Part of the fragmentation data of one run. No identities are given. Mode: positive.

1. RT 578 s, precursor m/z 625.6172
> 101.1156 : 9
> 117.1131 : 24
> 186.1618 : 8
> 215.1877 : 9
> 247.8751 : 16
> 267.2277 : 11
> 273.2357 : 8
> 313.2573 : 11
> 317.2325 : 13
> 331.2732 : 12
> 380.3221 : 10
> 389.3252 : 13
> 447.3797 : 21
> 505.4270 : 9
> 563.4838 : 13
> 621.5455 : 13
> 622.5440 : 8
> 625.6201 : 100

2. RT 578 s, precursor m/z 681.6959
> 117.1126 : 4
> 337.1682 : 60
> 338.1705 : 12
> 365.2047 : 100
> 366.2101 : 26
> 367.2112 : 5
> 386.4154 : 3
> 401.3050 : 19
> 402.3077 : 3
> 501.4846 : 3
> 625.5045 : 3
> 629.5447 : 3
> 678.5955 : 4
> 678.6592 : 7
> 679.5389 : 5
> 679.5908 : 8
> 679.6778 : 22
> 681.6943 : 67

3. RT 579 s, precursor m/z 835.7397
> 87.0600 : 15
> 101.1160 : 7
> 117.1115 : 7
> 157.1500 : 14
> 175.1812 : 7
> 206.1810 : 16
> 233.2247 : 7
> 313.2580 : 8
> 497.4299 : 6
> 749.6237 : 6
> 783.0234 : 9
> 795.6705 : 7
> 831.7215 : 8
> 831.7872 : 9
> 832.7659 : 13
> 833.2470 : 13
> 833.7648 : 21
> 835.7333 : 100

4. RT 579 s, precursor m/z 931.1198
> 87.0435 : 13
> 117.0917 : 10
> 175.1341 : 7
> 389.2527 : 6
> 505.3354 : 11
> 563.3753 : 13
> 621.4147 : 11
> 679.4626 : 16
> 737.5089 : 12
> 795.5385 : 10
> 853.5815 : 11
> 907.6145 : 8
> 908.1234 : 8
> 911.6349 : 6
> 928.1473 : 14
> 928.6486 : 23
> 929.1666 : 58
> 931.1214 : 100

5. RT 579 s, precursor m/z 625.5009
> 117.0905 : 17
> 175.1323 : 7
> 186.1239 : 13
> 247.8323 : 10
> 267.1774 : 8
> 273.1861 : 11
> 315.1566 : 7
> 317.1741 : 10
> 380.2447 : 10
> 389.2556 : 10
> 447.2925 : 13
> 467.3079 : 9
> 467.8211 : 8
> 505.3331 : 10
> 563.3776 : 9
> 621.4213 : 12
> 623.4692 : 14
> 625.5011 : 100

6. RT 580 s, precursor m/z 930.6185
> 87.0433 : 13
> 117.0878 : 4
> 273.1881 : 4
> 389.2552 : 4
> 505.3351 : 5
> 563.3727 : 6
> 679.4648 : 4
> 737.4973 : 4
> 795.5451 : 4
> 853.5834 : 4
> 907.6185 : 5
> 908.1140 : 5
> 926.6658 : 5
> 927.6232 : 4
> 928.1404 : 36
> 928.6425 : 26
> 929.0677 : 4
> 930.6246 : 100

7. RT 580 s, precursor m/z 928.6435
> 87.0438 : 51
> 117.0895 : 23
> 447.2921 : 23
> 505.3343 : 29
> 563.3798 : 13
> 621.4167 : 31
> 679.4646 : 22
> 680.4667 : 13
> 737.5048 : 34
> 795.5441 : 17
> 853.5848 : 14
> 907.6193 : 31
> 908.1206 : 30
> 908.6223 : 19
> 925.6621 : 25
> 926.6440 : 13
> 926.6899 : 14
> 928.6399 : 100

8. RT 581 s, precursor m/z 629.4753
> 117.0904 : 5
> 175.1331 : 4
> 186.1211 : 5
> 233.1756 : 4
> 247.8306 : 4
> 248.1665 : 5
> 286.8683 : 5
> 317.1725 : 88
> 318.1763 : 16
> 319.1757 : 5
> 345.2008 : 10
> 389.2516 : 6
> 409.2719 : 6
> 447.2910 : 5
> 626.4294 : 4
> 626.5035 : 17
> 627.4611 : 14
> 629.4746 : 100

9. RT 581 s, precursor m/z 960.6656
> 81.0299 : 2
> 117.0923 : 6
> 329.1844 : 2
> 337.1022 : 3
> 447.2943 : 3
> 505.3393 : 5
> 738.4923 : 2
> 792.5998 : 3
> 793.5999 : 3
> 795.5474 : 2
> 957.1721 : 2
> 957.3258 : 3
> 957.6801 : 8
> 957.9935 : 3
> 958.1941 : 14
> 958.3204 : 4
> 958.6892 : 13
> 960.6695 : 100

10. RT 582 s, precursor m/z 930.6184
> 87.0433 : 10
> 203.1286 : 3
> 255.1564 : 2
> 505.3313 : 3
> 563.3846 : 2
> 564.3851 : 2
> 621.4150 : 4
> 679.4630 : 4
> 737.5054 : 4
> 853.5811 : 2
> 907.6175 : 8
> 908.1155 : 8
> 908.6276 : 3
> 926.6672 : 3
> 927.6490 : 4
> 928.1395 : 27
> 928.6432 : 30
> 930.6213 : 100

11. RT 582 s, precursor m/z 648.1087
> 81.0294 : 6
> 99.0787 : 4
> 117.0889 : 5
> 175.1314 : 8
> 228.8058 : 3
> 233.1788 : 4
> 247.8280 : 4
> 337.1038 : 64
> 338.1068 : 15
> 361.2336 : 15
> 409.7614 : 3
> 447.2838 : 8
> 505.3340 : 5
> 525.3450 : 3
> 645.5033 : 12
> 646.4428 : 7
> 646.4955 : 4
> 648.1075 : 100

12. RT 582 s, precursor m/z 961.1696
> 117.0902 : 4
> 175.1319 : 3
> 331.2104 : 2
> 505.3340 : 2
> 561.3575 : 2
> 563.3777 : 3
> 621.4124 : 2
> 737.5123 : 3
> 795.5479 : 2
> 873.0804 : 2
> 957.1962 : 6
> 957.6803 : 5
> 958.1866 : 13
> 958.3287 : 2
> 958.6937 : 20
> 959.1951 : 11
> 959.6601 : 26
> 961.1675 : 100

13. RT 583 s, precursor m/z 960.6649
> 117.0908 : 3
> 175.1330 : 1
> 233.1678 : 2
> 447.2921 : 2
> 505.3337 : 2
> 621.4110 : 4
> 679.4601 : 2
> 737.5020 : 2
> 795.5141 : 2
> 795.5474 : 2
> 853.5839 : 2
> 957.1926 : 2
> 957.6879 : 7
> 958.1160 : 2
> 958.1905 : 14
> 958.6032 : 2
> 958.6923 : 22
> 960.6666 : 100

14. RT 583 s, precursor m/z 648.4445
> 99.0812 : 6
> 101.0948 : 4
> 117.0901 : 14
> 215.1432 : 4
> 248.1638 : 6
> 273.1910 : 4
> 305.8708 : 5
> 331.2052 : 4
> 337.1032 : 54
> 338.1082 : 12
> 361.2335 : 6
> 409.2662 : 5
> 467.3104 : 4
> 505.3310 : 4
> 608.4164 : 6
> 645.4887 : 5
> 646.4536 : 10
> 648.4429 : 100

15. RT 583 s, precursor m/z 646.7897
> 99.0801 : 10
> 115.9640 : 9
> 117.0903 : 25
> 175.1331 : 12
> 215.1422 : 14
> 236.9474 : 11
> 247.8323 : 13
> 267.1751 : 17
> 302.2139 : 12
> 331.2140 : 17
> 337.1066 : 100
> 361.2335 : 12
> 487.3277 : 11
> 505.3393 : 18
> 563.3839 : 22
> 643.4698 : 14
> 643.5082 : 16
> 646.7975 : 10

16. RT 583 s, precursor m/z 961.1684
> 117.0908 : 4
> 175.1334 : 3
> 233.1743 : 1
> 273.1873 : 1
> 447.2956 : 1
> 503.3209 : 1
> 621.4251 : 2
> 679.4639 : 2
> 737.5037 : 3
> 950.1755 : 1
> 957.1759 : 2
> 957.6818 : 4
> 958.1924 : 15
> 958.6942 : 18
> 959.1998 : 11
> 959.5588 : 1
> 959.6653 : 20
> 961.1700 : 100

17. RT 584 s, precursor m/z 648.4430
> 99.0791 : 3
> 117.0924 : 6
> 175.1329 : 5
> 244.1712 : 3
> 247.8298 : 5
> 267.1839 : 3
> 273.1868 : 4
> 305.8745 : 3
> 337.1042 : 43
> 338.1060 : 7
> 409.2623 : 4
> 447.2895 : 3
> 467.3131 : 3
> 545.3599 : 3
> 563.3730 : 3
> 646.4697 : 5
> 646.7843 : 4
> 648.4423 : 100

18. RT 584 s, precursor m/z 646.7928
> 99.0825 : 13
> 101.0949 : 11
> 115.0764 : 18
> 117.0900 : 24
> 186.1232 : 18
> 247.8304 : 15
> 337.1055 : 100
> 361.2319 : 11
> 380.2473 : 18
> 387.2377 : 11
> 389.2526 : 12
> 447.2900 : 23
> 467.3019 : 12
> 496.3324 : 15
> 505.3361 : 20
> 563.3693 : 18
> 619.4137 : 11
> 621.4229 : 14

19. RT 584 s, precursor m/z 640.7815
> 81.0308 : 17
> 99.0801 : 17
> 108.0857 : 16
> 117.0905 : 38
> 175.1319 : 28
> 215.1513 : 17
> 247.8307 : 33
> 267.1751 : 26
> 325.2003 : 21
> 389.2562 : 17
> 409.2598 : 24
> 447.2928 : 22
> 637.4564 : 19
> 637.5338 : 100
> 638.0967 : 48
> 638.4352 : 47
> 638.5447 : 82
> 638.7578 : 29

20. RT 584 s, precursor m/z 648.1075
> 81.0298 : 3
> 117.0902 : 5
> 157.1212 : 3
> 186.1234 : 5
> 215.1452 : 2
> 254.9581 : 2
> 302.2104 : 3
> 331.2200 : 2
> 337.1058 : 26
> 338.1093 : 3
> 389.2509 : 3
> 447.2954 : 5
> 505.3330 : 3
> 621.4188 : 3
> 645.4713 : 3
> 645.4963 : 4
> 646.4659 : 3
> 648.1083 : 100

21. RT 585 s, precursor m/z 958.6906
> 87.0447 : 9
> 117.0899 : 18
> 389.2522 : 10
> 447.2904 : 11
> 505.3401 : 10
> 563.3812 : 17
> 621.4136 : 24
> 679.4601 : 14
> 680.4573 : 10
> 737.5051 : 16
> 738.5020 : 10
> 795.5411 : 14
> 853.5894 : 10
> 911.6174 : 12
> 956.2102 : 14
> 956.7065 : 13
> 957.1641 : 20
> 958.6902 : 100

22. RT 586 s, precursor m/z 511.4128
> 121.1003 : 2
> 142.9386 : 46
> 144.9336 : 3
> 160.9471 : 2
> 173.0465 : 2
> 227.1137 : 3
> 227.1415 : 10
> 254.2255 : 3
> 254.2510 : 5
> 271.2789 : 5
> 282.2761 : 7
> 285.7608 : 2
> 299.3088 : 2
> 509.4106 : 2
> 509.5073 : 6
> 509.5910 : 2
> 509.8125 : 3
> 511.4099 : 100

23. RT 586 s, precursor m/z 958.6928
> 87.0424 : 8
> 99.0792 : 7
> 117.0905 : 10
> 389.2531 : 8
> 447.2921 : 8
> 505.3373 : 12
> 563.3746 : 9
> 621.4172 : 14
> 679.4543 : 18
> 737.5051 : 15
> 795.5376 : 16
> 796.5417 : 8
> 853.5827 : 11
> 912.6229 : 6
> 955.7076 : 9
> 956.2234 : 12
> 956.7080 : 8
> 958.6918 : 100

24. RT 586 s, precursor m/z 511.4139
> 100.9899 : 5
> 142.9382 : 69
> 144.9335 : 5
> 160.9529 : 11
> 227.1401 : 29
> 254.2473 : 16
> 281.3059 : 4
> 282.2764 : 15
> 283.2843 : 6
> 299.3037 : 6
> 370.3629 : 4
> 469.3227 : 8
> 508.5845 : 6
> 509.2400 : 5
> 509.2930 : 4
> 509.5058 : 14
> 509.8211 : 6
> 511.4109 : 100

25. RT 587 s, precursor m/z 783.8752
> 87.0429 : 8
> 157.1222 : 7
> 175.1337 : 4
> 200.1171 : 4
> 371.2388 : 7
> 438.2844 : 7
> 447.2984 : 4
> 467.3000 : 4
> 583.3867 : 4
> 612.4183 : 6
> 641.4402 : 7
> 679.4630 : 7
> 780.5673 : 6
> 781.2028 : 8
> 781.5438 : 11
> 781.8828 : 10
> 782.2263 : 23
> 783.8723 : 100

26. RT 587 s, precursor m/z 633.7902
> 87.0418 : 17
> 99.0816 : 16
> 108.0852 : 24
> 117.0898 : 39
> 137.1060 : 28
> 166.1274 : 14
> 175.1327 : 23
> 204.1527 : 11
> 233.1759 : 14
> 291.2130 : 9
> 319.1866 : 100
> 320.1850 : 15
> 389.2516 : 11
> 505.3339 : 18
> 621.4160 : 11
> 630.4691 : 11
> 631.4006 : 27
> 631.4878 : 83

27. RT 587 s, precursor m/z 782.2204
> 87.0427 : 53
> 117.0925 : 39
> 175.1333 : 38
> 203.1302 : 26
> 233.1769 : 37
> 438.2995 : 41
> 447.2913 : 25
> 467.3131 : 43
> 603.4186 : 25
> 621.4153 : 36
> 641.4360 : 26
> 679.4572 : 31
> 737.4907 : 34
> 779.5040 : 54
> 779.5604 : 51
> 780.2202 : 24
> 780.5891 : 31
> 782.2219 : 100

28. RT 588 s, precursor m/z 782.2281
> 87.0430 : 24
> 101.0964 : 28
> 117.0890 : 26
> 157.1204 : 35
> 175.1358 : 45
> 215.1421 : 32
> 233.1736 : 31
> 409.2686 : 24
> 496.3298 : 22
> 563.3797 : 26
> 679.4545 : 22
> 737.5084 : 34
> 778.5304 : 25
> 779.5336 : 35
> 779.5787 : 23
> 780.5081 : 26
> 780.5852 : 47
> 782.2233 : 100

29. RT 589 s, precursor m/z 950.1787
> 87.0448 : 44
> 99.0803 : 47
> 101.0959 : 51
> 117.0922 : 100
> 157.1201 : 41
> 175.1314 : 80
> 215.1464 : 54
> 233.1744 : 87
> 244.1681 : 67
> 273.1855 : 79
> 302.2110 : 67
> 331.2293 : 45
> 447.2960 : 45
> 563.3871 : 40
> 679.4594 : 56
> 737.5089 : 42
> 946.1426 : 87
> 946.6432 : 56

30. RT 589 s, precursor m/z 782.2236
> 87.0431 : 35
> 117.0905 : 21
> 175.1292 : 45
> 233.1757 : 31
> 305.8743 : 32
> 325.2158 : 23
> 389.2460 : 21
> 438.2886 : 19
> 447.2966 : 25
> 467.3112 : 21
> 496.3255 : 35
> 621.4259 : 30
> 737.5114 : 28
> 776.5532 : 20
> 779.5085 : 19
> 779.5822 : 22
> 780.5776 : 27
> 782.2224 : 100

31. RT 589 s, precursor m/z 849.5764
> 81.0314 : 8
> 87.0434 : 7
> 157.1206 : 7
> 331.2262 : 5
> 365.1326 : 5
> 677.5131 : 5
> 679.5180 : 5
> 681.5361 : 11
> 807.9993 : 5
> 826.5702 : 10
> 827.0837 : 8
> 845.6021 : 14
> 846.1130 : 6
> 846.6017 : 10
> 847.0995 : 23
> 847.6008 : 37
> 847.6665 : 7
> 849.5781 : 100

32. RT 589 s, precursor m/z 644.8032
> 81.0300 : 52
> 99.0802 : 77
> 117.0904 : 81
> 175.1327 : 61
> 186.1231 : 62
> 215.1434 : 69
> 233.1734 : 49
> 247.8329 : 90
> 248.1651 : 50
> 267.1769 : 63
> 286.8617 : 58
> 305.8722 : 96
> 380.2427 : 47
> 389.2490 : 97
> 447.2956 : 100
> 467.3090 : 53
> 467.8133 : 47
> 563.3762 : 75

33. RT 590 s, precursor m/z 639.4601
> 87.0439 : 29
> 115.0744 : 29
> 117.0907 : 69
> 233.1734 : 44
> 247.8301 : 37
> 273.1839 : 31
> 313.2014 : 25
> 337.1064 : 30
> 380.2468 : 33
> 389.2491 : 55
> 409.2709 : 39
> 438.2867 : 70
> 447.2908 : 54
> 467.3140 : 28
> 496.3329 : 38
> 505.3369 : 43
> 621.4158 : 27
> 637.5374 : 100

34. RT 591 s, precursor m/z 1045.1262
> 936.6403 : 2
> 959.6458 : 14
> 960.1462 : 9
> 960.5732 : 5
> 960.6672 : 100
> 961.0737 : 3
> 961.1691 : 95
> 961.3433 : 2
> 961.6716 : 49
> 962.1685 : 22
> 962.6703 : 7
> 963.1750 : 4

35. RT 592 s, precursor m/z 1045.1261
> 959.6340 : 14
> 960.1433 : 20
> 960.4283 : 3
> 960.5343 : 2
> 960.6653 : 95
> 961.1675 : 100
> 961.5110 : 2
> 961.6682 : 57
> 962.1720 : 27
> 962.6760 : 9
> 963.1835 : 2

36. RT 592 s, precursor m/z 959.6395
> 87.0437 : 11
> 117.0898 : 8
> 447.2946 : 9
> 505.3367 : 8
> 563.3747 : 10
> 621.4210 : 8
> 679.4611 : 8
> 680.4662 : 5
> 737.5050 : 9
> 795.5394 : 10
> 796.5524 : 6
> 853.5869 : 7
> 911.6266 : 7
> 936.6361 : 7
> 937.1293 : 6
> 957.1706 : 14
> 957.6623 : 12
> 959.6412 : 100

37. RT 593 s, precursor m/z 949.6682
> 87.0435 : 100
> 99.0802 : 44
> 101.0958 : 56
> 115.0747 : 39
> 117.0897 : 95
> 175.1332 : 67
> 203.1268 : 46
> 233.1749 : 62
> 273.1857 : 51
> 302.2109 : 34
> 447.2929 : 48
> 505.3331 : 37
> 563.3804 : 49
> 679.4604 : 51
> 737.5026 : 58
> 795.5356 : 57
> 853.5891 : 36
> 911.6219 : 38

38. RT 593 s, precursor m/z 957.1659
> 87.0438 : 59
> 117.0931 : 40
> 389.2635 : 24
> 447.2924 : 32
> 563.3801 : 46
> 621.4160 : 42
> 679.4624 : 44
> 737.5005 : 37
> 738.5101 : 36
> 795.5411 : 40
> 796.5502 : 30
> 853.5870 : 47
> 936.6391 : 39
> 937.1352 : 45
> 937.6465 : 30
> 954.6928 : 28
> 955.1862 : 23
> 957.1653 : 100

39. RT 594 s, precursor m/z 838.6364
> 87.0457 : 8
> 117.0942 : 8
> 159.1368 : 9
> 360.2584 : 7
> 500.3368 : 6
> 555.3726 : 8
> 677.5251 : 13
> 678.5176 : 11
> 783.5392 : 9
> 783.8781 : 22
> 784.2093 : 11
> 784.5461 : 8
> 835.5111 : 7
> 835.5742 : 14
> 835.6213 : 11
> 836.5944 : 8
> 836.6484 : 7
> 838.6432 : 100

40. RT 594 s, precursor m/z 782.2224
> 99.0812 : 28
> 117.0896 : 30
> 175.1301 : 31
> 409.2720 : 19
> 438.2870 : 25
> 447.2965 : 25
> 467.8119 : 23
> 496.3300 : 24
> 496.8316 : 22
> 505.3356 : 24
> 525.8520 : 20
> 554.3781 : 28
> 641.4362 : 23
> 679.4604 : 21
> 737.5012 : 23
> 779.5548 : 24
> 780.5684 : 26
> 782.2254 : 100

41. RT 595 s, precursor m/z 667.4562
> 117.0906 : 14
> 157.1213 : 3
> 186.1224 : 5
> 247.8265 : 4
> 267.1782 : 5
> 305.8677 : 3
> 325.1958 : 4
> 365.1311 : 8
> 383.2186 : 5
> 385.2233 : 3
> 387.2485 : 5
> 389.2480 : 4
> 438.7872 : 4
> 606.5520 : 5
> 665.1348 : 3
> 665.4507 : 3
> 665.5231 : 3
> 667.4559 : 100

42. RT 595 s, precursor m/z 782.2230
> 117.0920 : 21
> 175.1321 : 23
> 233.1763 : 27
> 305.8740 : 14
> 389.2522 : 16
> 438.2881 : 16
> 447.2889 : 28
> 467.3097 : 22
> 496.3267 : 24
> 501.2867 : 15
> 505.3457 : 17
> 525.3499 : 16
> 563.3783 : 16
> 641.4355 : 15
> 679.4645 : 24
> 779.5235 : 24
> 780.5754 : 23
> 782.2223 : 100

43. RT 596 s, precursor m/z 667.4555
> 81.0311 : 3
> 87.0430 : 3
> 115.0751 : 3
> 117.0904 : 7
> 175.1323 : 5
> 186.1241 : 5
> 215.1480 : 3
> 233.1744 : 4
> 244.1669 : 4
> 247.8326 : 4
> 313.1929 : 4
> 363.9155 : 3
> 467.3036 : 3
> 606.5449 : 3
> 665.4677 : 6
> 665.5306 : 6
> 665.7962 : 3
> 667.4562 : 100

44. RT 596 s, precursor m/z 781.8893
> 87.0426 : 33
> 99.0791 : 17
> 117.0895 : 19
> 186.1296 : 15
> 255.2321 : 23
> 389.2503 : 23
> 409.2673 : 18
> 447.2955 : 16
> 467.3086 : 19
> 496.3269 : 20
> 505.3385 : 14
> 554.3751 : 21
> 621.4231 : 14
> 679.4583 : 19
> 737.5017 : 23
> 779.5125 : 15
> 780.2377 : 17
> 781.8891 : 100

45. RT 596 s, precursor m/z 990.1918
> 506.3360 : 2
> 619.3873 : 2
> 621.4121 : 2
> 679.4569 : 3
> 737.4984 : 5
> 795.5485 : 3
> 853.5969 : 3
> 960.6667 : 2
> 961.6617 : 2
> 969.6744 : 2
> 986.1933 : 5
> 986.6951 : 5
> 987.2097 : 12
> 987.5485 : 2
> 987.7125 : 13
> 988.2072 : 12
> 988.6794 : 36
> 990.1893 : 100

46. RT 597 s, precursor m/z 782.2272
> 87.0433 : 29
> 99.0814 : 36
> 117.0906 : 32
> 305.8707 : 26
> 389.2521 : 25
> 438.2932 : 24
> 447.2904 : 37
> 467.3165 : 26
> 496.8312 : 28
> 505.3261 : 31
> 525.3528 : 25
> 554.8845 : 23
> 679.4656 : 36
> 737.5056 : 27
> 738.5021 : 30
> 779.5121 : 26
> 780.6423 : 28
> 782.2241 : 100

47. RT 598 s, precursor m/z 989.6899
> 117.0880 : 1
> 175.1302 : 2
> 337.1095 : 1
> 447.2924 : 2
> 505.3394 : 1
> 563.3782 : 1
> 621.4191 : 2
> 679.4622 : 3
> 737.4944 : 2
> 795.5511 : 2
> 854.5791 : 1
> 911.6413 : 2
> 985.7006 : 1
> 986.1817 : 2
> 986.6979 : 4
> 987.2169 : 15
> 987.7121 : 21
> 989.6876 : 100

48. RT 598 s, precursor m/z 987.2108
> 87.0420 : 15
> 99.0788 : 14
> 115.0755 : 14
> 117.0913 : 20
> 175.1322 : 12
> 447.2940 : 19
> 505.3269 : 19
> 621.4176 : 24
> 679.4561 : 15
> 737.4944 : 15
> 795.5493 : 14
> 853.5787 : 17
> 854.5956 : 12
> 912.6324 : 12
> 969.6669 : 15
> 984.6953 : 18
> 985.6932 : 14
> 987.2162 : 100

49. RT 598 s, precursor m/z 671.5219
> 385.2307 : 2
> 387.2492 : 16
> 388.2480 : 5
> 667.4583 : 6
> 667.7895 : 100
> 668.1262 : 94
> 668.4584 : 42
> 668.7929 : 14
> 669.1283 : 8
> 669.4341 : 9
> 669.5555 : 2
> 669.9380 : 8
> 671.5216 : 19

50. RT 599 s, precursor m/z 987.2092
> 87.0427 : 17
> 117.0888 : 7
> 389.2588 : 10
> 447.2951 : 11
> 505.3428 : 10
> 563.3787 : 14
> 619.3918 : 9
> 621.4283 : 15
> 679.4570 : 19
> 680.4587 : 10
> 737.5083 : 16
> 795.5447 : 23
> 796.5491 : 10
> 853.5893 : 18
> 969.6653 : 8
> 983.6985 : 8
> 985.2491 : 12
> 987.2125 : 100

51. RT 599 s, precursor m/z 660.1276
> 81.0317 : 52
> 99.0813 : 35
> 117.0906 : 82
> 175.1326 : 43
> 233.1763 : 30
> 247.8296 : 32
> 267.1738 : 33
> 305.8737 : 40
> 409.2652 : 32
> 438.2873 : 30
> 447.2980 : 51
> 503.3163 : 26
> 621.4195 : 40
> 657.4351 : 44
> 657.5104 : 40
> 657.7791 : 100
> 658.1124 : 63
> 658.4441 : 36

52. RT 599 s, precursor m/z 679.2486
> 337.1047 : 49
> 338.1077 : 5
> 365.1371 : 100
> 366.1410 : 23
> 632.4029 : 3
> 663.4548 : 3
> 675.4810 : 3
> 675.5251 : 3
> 675.9462 : 3
> 676.1176 : 2
> 676.5015 : 3
> 677.4105 : 20
> 677.5145 : 4

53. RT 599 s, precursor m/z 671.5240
> 385.2391 : 2
> 387.2507 : 12
> 388.2472 : 4
> 667.4594 : 10
> 667.7924 : 100
> 668.0364 : 2
> 668.1262 : 86
> 668.4583 : 40
> 668.7964 : 18
> 669.1323 : 6
> 669.4478 : 6
> 669.5068 : 2
> 669.9360 : 4
> 671.5256 : 16

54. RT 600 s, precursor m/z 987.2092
> 87.0439 : 16
> 99.0790 : 7
> 117.0904 : 16
> 157.1246 : 11
> 505.3354 : 17
> 563.3815 : 11
> 621.4313 : 14
> 679.4622 : 13
> 680.4557 : 8
> 737.5011 : 11
> 795.5414 : 17
> 796.5472 : 11
> 853.5862 : 10
> 911.6293 : 11
> 966.6796 : 9
> 984.7161 : 13
> 985.2424 : 10
> 987.2141 : 100

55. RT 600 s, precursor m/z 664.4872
> 81.0306 : 51
> 87.0438 : 52
> 117.0912 : 100
> 186.1226 : 53
> 244.1653 : 54
> 273.1882 : 75
> 305.8707 : 61
> 344.8990 : 47
> 389.2521 : 72
> 409.2675 : 60
> 447.2908 : 74
> 467.3113 : 65
> 467.8103 : 53
> 496.3287 : 49
> 505.3344 : 53
> 563.3785 : 66
> 621.4243 : 76
> 661.4474 : 48

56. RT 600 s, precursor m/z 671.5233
> 387.2522 : 12
> 388.2614 : 3
> 667.4684 : 6
> 667.7927 : 100
> 668.1262 : 87
> 668.4626 : 54
> 668.7977 : 14
> 669.1302 : 5
> 669.4312 : 4
> 669.9164 : 3
> 671.5250 : 11

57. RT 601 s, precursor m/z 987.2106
> 87.0437 : 15
> 175.1347 : 12
> 389.2518 : 10
> 447.2911 : 15
> 505.3443 : 12
> 563.3771 : 18
> 621.4182 : 17
> 679.4647 : 22
> 737.5155 : 19
> 795.5466 : 21
> 853.5883 : 19
> 911.6345 : 11
> 965.6685 : 14
> 966.1487 : 9
> 969.6682 : 9
> 984.7134 : 12
> 985.2423 : 15
> 987.2120 : 100

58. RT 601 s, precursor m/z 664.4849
> 81.0312 : 77
> 87.0443 : 59
> 99.0803 : 65
> 117.0914 : 85
> 186.1227 : 82
> 215.1456 : 54
> 233.1760 : 68
> 244.1666 : 59
> 267.1794 : 98
> 305.8723 : 87
> 380.2484 : 60
> 389.2505 : 57
> 409.2688 : 65
> 447.2944 : 96
> 467.3128 : 64
> 505.3363 : 100
> 563.3771 : 70
> 621.4260 : 56

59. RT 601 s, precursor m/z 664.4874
> 81.0309 : 61
> 87.0437 : 55
> 101.0966 : 45
> 117.0909 : 83
> 175.1339 : 48
> 186.1240 : 47
> 233.1741 : 70
> 247.8318 : 100
> 273.1857 : 55
> 305.8701 : 84
> 380.2456 : 47
> 389.2528 : 68
> 409.2701 : 44
> 438.2887 : 65
> 447.2947 : 54
> 467.3092 : 66
> 505.3343 : 86
> 621.4214 : 61

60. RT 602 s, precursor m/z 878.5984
> 371.2359 : 6
> 429.2830 : 6
> 466.3112 : 7
> 595.3962 : 7
> 597.3967 : 6
> 784.2297 : 6
> 855.5888 : 7
> 856.0983 : 9
> 874.6046 : 17
> 874.6547 : 8
> 875.1125 : 6
> 875.2325 : 7
> 875.5969 : 12
> 875.6768 : 14
> 876.1192 : 36
> 876.5551 : 6
> 876.6218 : 18
> 878.5995 : 100

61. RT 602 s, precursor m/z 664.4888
> 81.0313 : 67
> 87.0443 : 51
> 99.0799 : 49
> 117.0914 : 100
> 157.1223 : 42
> 186.1242 : 52
> 247.8312 : 49
> 267.1750 : 66
> 305.8699 : 59
> 331.2113 : 40
> 389.2505 : 80
> 409.2654 : 56
> 438.2891 : 67
> 447.2919 : 65
> 467.3077 : 41
> 505.3338 : 82
> 563.3736 : 65
> 621.4141 : 57

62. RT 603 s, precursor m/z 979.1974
> 87.0433 : 100
> 99.0785 : 42
> 117.0902 : 82
> 157.1214 : 57
> 175.1303 : 100
> 233.1772 : 71
> 273.1908 : 74
> 302.2061 : 60
> 313.1984 : 44
> 389.2487 : 47
> 447.2929 : 64
> 563.3793 : 62
> 621.4199 : 48
> 737.5002 : 92
> 853.5824 : 43
> 974.6746 : 52
> 975.1710 : 99
> 975.6718 : 72

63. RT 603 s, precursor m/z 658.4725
> 87.0443 : 44
> 117.0894 : 55
> 157.1035 : 42
> 186.1270 : 55
> 244.1635 : 42
> 247.8303 : 46
> 248.1672 : 62
> 267.1783 : 100
> 273.1900 : 41
> 313.1996 : 76
> 317.1718 : 46
> 380.2463 : 61
> 389.2566 : 54
> 409.2703 : 45
> 438.2822 : 53
> 467.3098 : 87
> 496.3253 : 46
> 505.3321 : 61

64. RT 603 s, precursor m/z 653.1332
> 108.0838 : 2
> 117.0889 : 3
> 137.1081 : 5
> 157.1241 : 2
> 175.1346 : 3
> 337.1045 : 100
> 338.1060 : 18
> 339.1131 : 4
> 447.2919 : 3
> 563.3638 : 2
> 650.5315 : 2

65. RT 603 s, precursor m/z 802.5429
> 87.0439 : 33
> 101.0725 : 10
> 227.1264 : 10
> 387.2380 : 12
> 443.8011 : 10
> 487.3035 : 21
> 582.3955 : 10
> 699.4745 : 11
> 705.4725 : 10
> 763.9918 : 10
> 783.5341 : 19
> 783.8745 : 10
> 799.5374 : 19
> 799.5831 : 46
> 799.6231 : 48
> 800.5689 : 30
> 800.8917 : 36
> 802.5438 : 100

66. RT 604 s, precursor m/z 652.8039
> 87.0435 : 4
> 108.0854 : 7
> 115.0761 : 2
> 117.0902 : 5
> 137.1075 : 2
> 175.1303 : 5
> 195.1499 : 2
> 233.1774 : 3
> 244.1650 : 3
> 317.1703 : 4
> 337.1040 : 100
> 338.1098 : 18
> 369.2362 : 2
> 447.2998 : 2
> 649.1019 : 2
> 649.4332 : 2
> 649.4871 : 3

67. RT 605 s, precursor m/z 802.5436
> 81.0305 : 8
> 87.0447 : 19
> 117.0925 : 11
> 157.1247 : 10
> 229.1421 : 8
> 467.3059 : 8
> 643.5084 : 10
> 667.7961 : 14
> 783.5297 : 14
> 783.8817 : 14
> 784.2035 : 20
> 799.5295 : 13
> 799.6005 : 52
> 799.8911 : 12
> 800.5524 : 41
> 800.6165 : 21
> 800.8880 : 25
> 802.5449 : 100

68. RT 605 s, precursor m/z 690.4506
> 255.2328 : 24
> 337.1085 : 18
> 403.2457 : 64
> 411.2496 : 20
> 667.4614 : 65
> 667.7980 : 80
> 668.1231 : 81
> 668.4669 : 25
> 668.7912 : 31
> 686.4611 : 24
> 686.5155 : 21
> 686.7982 : 100
> 687.1432 : 71
> 687.4686 : 49
> 687.5192 : 94
> 687.7997 : 18
> 688.1505 : 24
> 688.5228 : 64

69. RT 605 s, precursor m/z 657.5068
> 81.0312 : 41
> 117.0931 : 62
> 186.1232 : 44
> 244.1670 : 34
> 247.8306 : 31
> 267.1803 : 63
> 302.2106 : 30
> 317.1721 : 52
> 325.2202 : 31
> 380.2432 : 34
> 389.2519 : 51
> 409.2653 : 72
> 438.2883 : 39
> 447.2929 : 83
> 467.3078 : 53
> 505.3356 : 39
> 654.5235 : 35
> 657.5040 : 100

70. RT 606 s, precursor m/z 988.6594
> 87.0436 : 9
> 99.0812 : 8
> 117.0917 : 5
> 175.1322 : 5
> 233.1748 : 6
> 447.2906 : 7
> 505.3304 : 10
> 563.3735 : 7
> 621.4175 : 8
> 679.4586 : 11
> 737.4998 : 12
> 795.5380 : 6
> 853.5892 : 7
> 984.7302 : 7
> 985.2390 : 7
> 986.1866 : 22
> 986.6898 : 25
> 988.6638 : 100

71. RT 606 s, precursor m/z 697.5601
> 87.0431 : 4
> 115.0739 : 4
> 207.1421 : 4
> 244.1682 : 4
> 267.1549 : 4
> 302.2029 : 5
> 383.2197 : 4
> 385.2263 : 4
> 389.2294 : 5
> 401.2301 : 4
> 636.5129 : 4
> 667.4403 : 6
> 667.7974 : 6
> 695.2172 : 6
> 695.5117 : 13
> 695.6025 : 4
> 695.9742 : 6
> 697.5623 : 100

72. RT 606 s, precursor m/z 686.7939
> 117.0916 : 18
> 200.1207 : 15
> 311.2013 : 11
> 401.2345 : 36
> 403.2396 : 44
> 505.3408 : 11
> 667.3149 : 11
> 667.4581 : 42
> 667.7957 : 81
> 668.1274 : 28
> 668.4706 : 15
> 683.4864 : 11
> 683.5333 : 29
> 683.9672 : 12
> 684.4551 : 39
> 684.5364 : 17
> 684.8065 : 12
> 686.7984 : 100

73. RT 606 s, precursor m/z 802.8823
> 81.0313 : 12
> 87.0432 : 13
> 117.0918 : 15
> 215.1465 : 8
> 267.1747 : 8
> 403.2739 : 8
> 417.2395 : 10
> 472.8099 : 9
> 719.4893 : 8
> 783.8789 : 10
> 799.5269 : 8
> 799.6238 : 34
> 800.5391 : 23
> 800.6175 : 10
> 800.8953 : 33
> 801.0457 : 9
> 801.2272 : 15
> 802.8821 : 100

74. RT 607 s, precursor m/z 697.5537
> 87.0442 : 7
> 117.0869 : 6
> 233.1747 : 4
> 255.2297 : 5
> 256.2367 : 6
> 389.2296 : 6
> 400.2192 : 4
> 415.2552 : 4
> 669.1093 : 4
> 693.5381 : 4
> 694.4427 : 4
> 694.4895 : 4
> 694.9706 : 7
> 695.4047 : 4
> 695.5181 : 15
> 695.6146 : 6
> 695.8031 : 4
> 697.5602 : 100

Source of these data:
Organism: Homo sapiens
Instrument: maXis
Sample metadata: material: feces
Study: Danone fermentation study
MassIVE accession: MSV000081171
